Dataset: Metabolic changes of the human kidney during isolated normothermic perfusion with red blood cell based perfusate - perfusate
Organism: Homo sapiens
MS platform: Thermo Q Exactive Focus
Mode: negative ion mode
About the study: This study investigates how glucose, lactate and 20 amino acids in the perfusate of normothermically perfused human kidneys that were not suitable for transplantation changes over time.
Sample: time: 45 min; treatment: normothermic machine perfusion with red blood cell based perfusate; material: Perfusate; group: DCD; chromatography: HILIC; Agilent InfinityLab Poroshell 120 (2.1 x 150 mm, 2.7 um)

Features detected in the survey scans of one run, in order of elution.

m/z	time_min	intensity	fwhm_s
174.895	18.52	9.3e4	15
125.900	18.53	3.6e4	4
105.019	18.56	1.4e5	70
122.024	18.57	3.5e4	22
334.848	18.58	2.1e5	62
348.103	18.58	1.3e5	452
76.970	18.59	8.4e4	5
288.082	18.59	7.4e4	19
76.970	18.62	9.0e4	4
349.098	18.62	8.3e4	385
372.867	18.63	4.6e4	47
306.926	18.65	3.9e4	43
749.124	18.65	3.2e4	63
174.899	18.66	4.1e4	20
156.012	18.67	6.0e4	488
125.900	18.67	3.5e4	6
76.970	18.70	8.3e4	3
122.024	18.71	3.3e4	66
119.070	18.73	4.9e4	4
125.900	18.75	3.7e4	10
236.920	18.76	8.3e4	49
430.836	18.77	6.3e4	42
353.858	18.78	5.4e4	43
428.910	18.78	4.2e4	31
76.970	18.80	8.2e4	4
298.894	18.81	4.4e4	43
313.900	18.81	4.3e4	44
288.949	18.81	3.5e4	47
294.890	18.82	1.5e5	54
356.907	18.83	4.3e4	48
408.888	18.84	1.0e5	51
253.932	18.86	1.1e5	53
174.898	18.86	3.7e4	3
158.952	18.87	4.5e4	7
390.877	18.88	6.5e4	43
235.922	18.88	1.1e5	58
250.144	18.88	5.5e4	479
314.897	18.88	4.1e4	33
125.900	18.89	4.3e4	14
294.993	18.89	1.0e5	58
331.910	18.89	8.1e4	40
202.035	18.89	4.4e4	171
350.861	18.89	3.4e4	24
348.921	18.89	3.4e4	25
157.005	18.90	1.1e5	457
167.983	18.91	2.1e5	360
76.970	18.91	1.0e5	6
254.930	18.91	6.7e4	58
368.943	18.93	7.7e4	43
332.083	18.94	1.7e5	340
196.895	18.94	9.3e4	293
174.895	18.95	5.6e4	2
254.938	18.95	5.1e4	51
175.020	18.95	4.7e4	3
163.024	18.96	3.5e4	71
96.960	18.97	8.6e4	58
168.980	18.98	1.4e5	371
118.999	18.98	4.4e4	3
265.147	18.98	8.3e4	77
78.959	18.98	4.6e4	22
114.936	18.98	4.2e4	111
140.986	18.99	1.1e5	55
156.998	18.99	2.9e5	540
76.970	19.01	9.4e4	4
79.956	19.02	3.5e4	8
119.070	19.03	4.7e4	5
76.970	19.05	9.5e4	5
424.077	19.07	4.1e4	113
190.035	19.07	3.9e4	68
112.955	19.08	5.0e4	84
174.895	19.08	4.3e4	3
119.000	19.09	4.8e4	8
344.997	19.10	5.3e4	53
119.070	19.11	4.9e4	3
188.059	19.11	4.2e4	153
388.893	19.11	4.1e4	46
125.900	19.11	3.9e4	7
110.975	19.11	3.7e4	62
213.963	19.12	4.9e4	67
119.070	19.14	4.1e4	3
148.973	19.14	4.0e4	244
270.888	19.14	3.7e4	66
79.956	19.15	3.3e4	7
196.910	19.15	9.8e4	82
119.000	19.15	4.5e4	2
292.086	19.16	1.1e5	58
76.970	19.16	9.6e4	4
168.050	19.18	1.7e5	214
139.007	19.18	4.1e4	68
125.900	19.18	3.6e4	5
316.044	19.20	1.2e5	59
76.970	19.22	1.1e5	3
197.903	19.22	4.4e4	72
78.959	19.22	3.9e4	2
125.900	19.23	3.9e4	4
184.994	19.24	1.0e5	360
136.991	19.25	7.2e4	62
289.075	19.27	2.3e5	65
273.883	19.27	1.4e5	100
216.853	19.27	8.6e4	59
96.977	19.28	1.4e5	78
147.946	19.28	4.3e4	201
76.970	19.29	9.3e4	2
125.900	19.30	3.7e4	3
285.919	19.32	6.5e4	72
79.956	19.32	3.2e4	5
136.991	19.34	6.4e4	133
236.929	19.36	8.7e4	59
76.970	19.37	1.1e5	5
173.071	19.38	6.0e4	433
290.077	19.38	3.8e4	39
123.902	19.39	1.2e5	285
232.979	19.42	1.5e5	154
125.900	19.44	4.2e4	11
96.977	19.44	1.4e5	8
158.952	19.46	8.7e4	49
174.899	19.46	5.1e4	69
140.986	19.49	7.6e4	7
118.999	19.49	4.6e4	9
272.062	19.50	1.1e5	107
289.103	19.51	2.9e5	59
615.174	19.51	8.0e4	119
270.061	19.51	4.2e4	56
125.900	19.51	3.9e4	4
79.956	19.54	3.2e4	8
76.970	19.56	1.2e5	12
119.070	19.58	4.3e4	7
132.030	19.59	3.5e4	61
140.986	19.60	8.0e4	18
96.977	19.62	1.4e5	19
119.069	19.63	4.4e4	6
125.900	19.65	4.4e4	13
76.970	19.65	1.1e5	3
357.103	19.65	4.6e4	91
119.000	19.68	4.2e4	16
290.107	19.69	3.8e4	50
76.970	19.72	1.3e5	5
348.934	19.73	4.5e4	70
119.001	19.75	4.0e4	11
79.956	19.75	3.2e4	5
76.970	19.78	1.1e5	7
186.077	19.79	9.5e4	117
125.900	19.83	4.1e4	13
167.057	19.86	1.8e5	295
244.961	19.86	7.7e4	213
229.119	19.86	6.8e4	100
140.986	19.86	6.5e4	33
76.970	19.88	1.1e5	2
220.971	19.88	7.2e4	85
125.900	19.94	4.1e4	5
222.968	19.94	3.2e4	84
368.081	19.96	1.2e5	137
76.970	19.96	1.3e5	16
79.956	19.97	3.4e4	12
436.059	19.99	1.0e5	160
119.000	20.00	3.7e4	7
96.977	20.03	1.5e5	13
144.975	20.03	7.0e4	238
157.976	20.07	5.9e4	215
248.989	20.07	4.4e4	64
125.900	20.07	3.7e4	8
249.986	20.10	3.9e4	75
96.977	20.11	1.4e5	5
125.900	20.15	4.1e4	5
187.072	20.15	3.4e4	82
151.026	20.15	1.3e5	208
364.055	20.16	9.0e4	197
119.069	20.16	3.8e4	6
96.977	20.20	1.5e5	4
125.900	20.21	3.5e4	3
555.153	20.21	2.2e5	157
154.947	20.22	1.2e5	165
173.957	20.22	1.1e5	179
292.114	20.22	4.3e4	74
76.970	20.23	1.4e5	6
119.000	20.24	3.7e4	9
125.900	20.25	3.8e4	3
304.078	20.28	5.3e4	108
232.924	20.28	3.9e4	145
125.900	20.29	3.5e4	4
214.021	20.32	4.1e4	97
96.977	20.33	1.5e5	4
237.949	20.33	1.5e5	101
79.956	20.36	3.3e4	3
96.977	20.39	1.4e5	4
76.970	20.41	1.3e5	10
236.953	20.44	1.1e5	120
140.986	20.44	5.5e4	14
125.900	20.45	3.4e4	8
95.980	20.46	2.6e5	289
119.069	20.46	3.5e4	9
96.977	20.47	1.5e5	4
96.977	20.51	1.6e5	3
210.931	20.53	1.1e5	137
556.155	20.53	6.6e4	153
208.934	20.53	2.6e5	143
96.977	20.55	1.5e5	3
557.149	20.55	4.4e4	120
209.934	20.56	3.3e4	125
125.900	20.58	3.6e4	6
119.000	20.58	3.3e4	37
76.970	20.59	1.4e5	9
96.977	20.61	1.5e5	3
140.986	20.62	4.8e4	4
125.900	20.62	3.2e4	2
96.977	20.67	1.5e5	4
96.985	20.67	4.3e4	259
125.900	20.69	3.4e4	7
119.001	20.71	3.3e4	3
313.930	20.72	5.3e4	101
96.977	20.75	1.4e5	5
140.986	20.76	5.0e4	8
125.900	20.76	3.6e4	6
96.977	20.80	1.5e5	3
125.900	20.85	3.3e4	9
96.977	20.86	1.5e5	2
370.060	20.92	1.5e5	213
96.977	20.92	1.4e5	5
140.986	20.94	4.7e4	34
76.970	20.95	1.4e5	19
234.872	20.96	3.5e4	158
162.893	20.96	4.1e4	264
125.900	20.96	3.3e4	8
153.992	20.98	4.0e4	159
96.977	20.99	1.4e5	2
76.970	21.00	1.4e5	3
238.870	21.05	4.0e4	163
143.915	21.05	9.2e4	226
76.970	21.07	1.5e5	18
96.977	21.07	1.5e5	7
176.983	21.07	9.0e4	239
237.871	21.11	3.6e4	150
125.900	21.12	3.3e4	10
96.977	21.20	1.5e5	2
125.900	21.30	3.3e4	7
96.977	21.31	1.4e5	6
96.977	21.43	1.4e5	4
98.967	21.43	6.7e4	178
76.970	21.52	1.5e5	102
96.977	21.53	1.4e5	11
240.870	21.59	5.4e4	172
308.060	21.61	1.1e5	196
125.900	21.65	3.4e4	7
96.977	21.66	1.3e5	2
404.014	21.67	5.6e4	132
96.977	21.68	1.3e5	3
140.986	21.70	4.6e4	31
96.977	21.74	1.3e5	2
468.029	21.74	5.4e4	144
96.977	21.78	1.3e5	5
316.889	21.92	5.2e4	141
96.977	21.92	1.3e5	3
114.934	21.95	1.0e5	246
140.986	21.95	5.0e4	64
96.977	21.99	1.4e5	6
174.956	21.99	4.9e4	4
174.956	22.07	4.0e4	22
96.977	22.10	1.3e5	7
161.072	22.13	3.2e4	263
96.977	22.18	1.2e5	4
96.977	22.25	1.2e5	4
205.159	22.28	1.7e5	170
188.965	22.28	3.4e4	196
322.055	22.29	1.6e5	157
324.051	22.30	6.2e4	134
257.939	22.31	4.2e4	139
275.935	22.31	3.4e4	92
96.977	22.31	1.2e5	2
235.120	22.31	4.6e4	101
171.831	22.31	4.1e4	100
311.168	22.33	7.3e4	145
245.894	22.33	3.5e4	96
96.977	22.38	1.1e5	3
169.834	22.39	8.2e4	104
126.905	22.40	3.9e4	125
96.977	22.42	1.1e5	3
96.977	22.47	1.1e5	4
336.898	22.50	6.0e4	129
118.004	22.50	3.7e4	187
96.977	22.52	1.1e5	3
248.080	22.54	4.6e4	14
117.928	22.55	2.7e5	247
150.075	22.57	3.4e4	98
96.977	22.58	1.2e5	5
371.054	22.59	3.5e4	53
158.956	22.61	7.8e4	125
258.920	22.61	4.0e4	105
96.986	22.63	7.6e4	150
163.008	22.66	3.3e4	170
84.009	22.66	1.1e5	155
150.111	22.68	3.3e4	91
349.073	22.68	2.0e5	129
281.248	22.68	1.6e5	125
269.248	22.68	6.9e4	122
131.061	22.68	4.0e4	108
96.977	22.70	1.1e5	7
215.138	22.70	3.6e4	145
293.176	22.70	3.5e4	129
180.078	22.74	4.0e4	110
161.913	22.74	1.2e5	110
118.927	22.74	6.9e4	168
172.088	22.75	8.9e4	160
201.122	22.75	6.6e4	153
96.977	22.76	1.2e5	3
257.239	22.76	3.9e4	137
213.186	22.76	3.3e4	204
159.075	22.78	6.4e4	120
339.199	22.81	4.8e4	124
161.108	22.81	9.0e4	134
199.170	22.81	7.2e4	305
192.077	22.81	4.0e4	107
214.859	22.81	3.4e4	65
134.973	22.82	8.3e4	156
129.092	22.82	5.9e4	242
101.981	22.83	3.3e4	63
214.135	22.84	2.6e5	192
96.977	22.84	1.1e5	3
189.139	22.85	8.7e4	137
137.072	22.85	5.0e4	122
214.070	22.85	2.1e5	199
210.088	22.85	1.2e5	119
217.853	22.85	6.4e4	63
101.061	22.86	9.2e4	182
284.267	22.89	2.5e5	129
248.973	22.89	2.3e5	183
123.056	22.89	2.1e5	133
151.051	22.89	1.6e5	144
135.092	22.89	9.7e4	103
183.096	22.89	7.0e4	91
241.217	22.89	1.2e5	141
339.926	22.89	3.4e4	82
111.020	22.91	9.3e4	200
357.937	22.91	4.8e4	65
194.856	22.91	4.2e4	94
216.853	22.91	2.8e5	79
221.104	22.91	1.7e5	123
253.217	22.91	1.1e5	120
198.954	22.91	6.0e4	138
175.124	22.91	5.9e4	127
214.047	22.91	4.4e4	163
196.853	22.91	4.0e4	99
319.152	22.91	4.0e4	82
160.935	22.91	3.7e4	51
136.891	22.93	2.8e5	100
132.868	22.93	1.6e5	122
83.033	22.93	1.1e5	157
96.977	22.94	1.1e5	10
135.894	22.94	1.1e5	103
81.046	22.94	1.0e5	118
85.999	22.94	8.6e4	114
160.954	22.94	7.2e4	132
132.900	22.94	5.6e4	90
164.091	22.94	4.2e4	121
206.942	22.94	2.5e5	156
167.836	22.94	7.4e4	102
119.061	22.94	7.1e4	131
146.024	22.94	5.6e4	136
145.077	22.96	1.0e5	141
87.045	22.96	7.2e4	193
140.986	22.96	5.1e4	4
116.010	22.96	4.8e4	111
187.107	22.96	1.9e5	183
123.988	22.96	7.0e4	220
136.863	22.96	3.4e4	116
270.088	22.97	8.4e4	178
148.096	22.97	8.3e4	145
325.183	22.97	7.7e4	137
194.093	22.97	3.9e4	124
209.129	22.97	3.7e4	86
228.205	22.98	3.2e4	127
298.913	22.99	3.3e4	68
146.966	23.00	2.8e5	61
227.201	23.00	1.9e5	161
276.931	23.00	1.1e5	119
134.865	23.00	9.4e4	105
243.899	23.00	8.5e4	94
282.252	23.00	3.3e4	110
96.977	23.13	3.8e4	4
322.054	23.33	1.4e5	27
324.051	23.34	5.5e4	27
232.924	23.43	1.7e5	2
272.883	23.43	9.1e4	13
154.947	23.43	7.7e4	2
173.957	23.43	7.5e4	6
364.055	23.43	6.3e4	10
232.979	23.43	4.5e4	2
174.954	23.43	4.3e4	3
310.901	23.43	3.9e4	2
133.066	23.44	1.3e5	13
114.936	23.45	4.4e4	13
218.852	23.45	4.3e4	11
183.096	23.45	4.0e4	19
149.108	23.46	2.1e5	24
217.853	23.46	1.7e5	11
114.934	23.46	1.7e5	12
404.014	23.46	1.6e5	12
118.927	23.46	1.1e5	12
214.859	23.46	7.5e4	11
160.935	23.46	5.6e4	12
316.889	23.46	4.8e4	12
